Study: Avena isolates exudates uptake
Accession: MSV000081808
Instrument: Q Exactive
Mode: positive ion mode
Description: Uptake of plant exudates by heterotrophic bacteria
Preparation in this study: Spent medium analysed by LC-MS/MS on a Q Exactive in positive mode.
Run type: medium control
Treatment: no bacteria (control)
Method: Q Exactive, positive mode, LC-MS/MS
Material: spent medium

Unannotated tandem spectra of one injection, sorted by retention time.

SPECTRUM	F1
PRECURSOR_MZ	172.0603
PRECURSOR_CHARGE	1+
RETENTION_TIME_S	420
M/Z|RelativeIntensity
172.0611|0.71
154.0504|0.39
144.0662|0.09
128.0348|0.59
127.0594|0.05
126.0920|0.06
126.0556|1.00
114.0557|0.11
110.0608|0.05
100.0763|0.04
100.0401|0.17
98.0608|0.09
89.0718|0.20
84.0454|0.12
82.0661|0.11
82.0297|0.16
72.0817|0.04
72.0454|0.17

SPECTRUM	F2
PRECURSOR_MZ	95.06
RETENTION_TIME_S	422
M/Z|RelativeIntensity
95.0612|1.00
68.0506|0.23
67.0553|0.02
54.0350|0.22

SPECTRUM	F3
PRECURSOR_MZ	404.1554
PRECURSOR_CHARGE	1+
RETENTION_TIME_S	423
M/Z|RelativeIntensity
212.1009|0.04
211.0972|0.70
194.0897|0.05
193.0869|1.00
141.0188|0.07
137.0603|0.14
91.0551|0.40
68.9386|0.03

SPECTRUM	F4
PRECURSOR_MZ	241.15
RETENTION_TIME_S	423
M/Z|RelativeIntensity
204.1026|0.02
161.0603|0.03
121.0655|0.04
90.0559|0.08
61.0489|0.05
60.0455|1.00
56.0506|0.03

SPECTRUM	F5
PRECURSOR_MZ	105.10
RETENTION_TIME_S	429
M/Z|RelativeIntensity
61.0852|0.05
60.0819|1.00
58.0662|0.09

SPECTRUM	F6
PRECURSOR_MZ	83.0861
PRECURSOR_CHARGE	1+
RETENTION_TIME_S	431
M/Z|RelativeIntensity
83.0865|0.17
55.0554|1.00
53.0397|0.05
53.0033|0.08

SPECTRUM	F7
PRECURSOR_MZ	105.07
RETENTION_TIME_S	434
M/Z|RelativeIntensity
61.0852|0.05
60.0819|1.00
59.0741|0.03
58.0662|0.07

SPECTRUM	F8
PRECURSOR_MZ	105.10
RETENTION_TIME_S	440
M/Z|RelativeIntensity
61.0852|0.06
60.0818|1.00
58.0661|0.08

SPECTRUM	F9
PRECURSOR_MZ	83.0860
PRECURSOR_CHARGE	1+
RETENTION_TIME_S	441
M/Z|RelativeIntensity
83.0864|0.15
55.0554|1.00
53.0396|0.02
53.0033|0.07

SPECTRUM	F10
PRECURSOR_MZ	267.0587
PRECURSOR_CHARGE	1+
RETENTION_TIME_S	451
M/Z|RelativeIntensity
267.0594|1.00
235.0696|0.02
212.8951|0.01
212.8477|0.01
152.0572|0.25
135.0363|0.03
134.0330|0.43
98.9847|0.02

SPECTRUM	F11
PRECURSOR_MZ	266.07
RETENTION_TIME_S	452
M/Z|RelativeIntensity
134.0330|1.00

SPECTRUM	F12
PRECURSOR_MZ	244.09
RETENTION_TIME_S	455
M/Z|RelativeIntensity
226.0693|0.12
143.0321|0.02
113.0547|0.02
112.0512|1.00
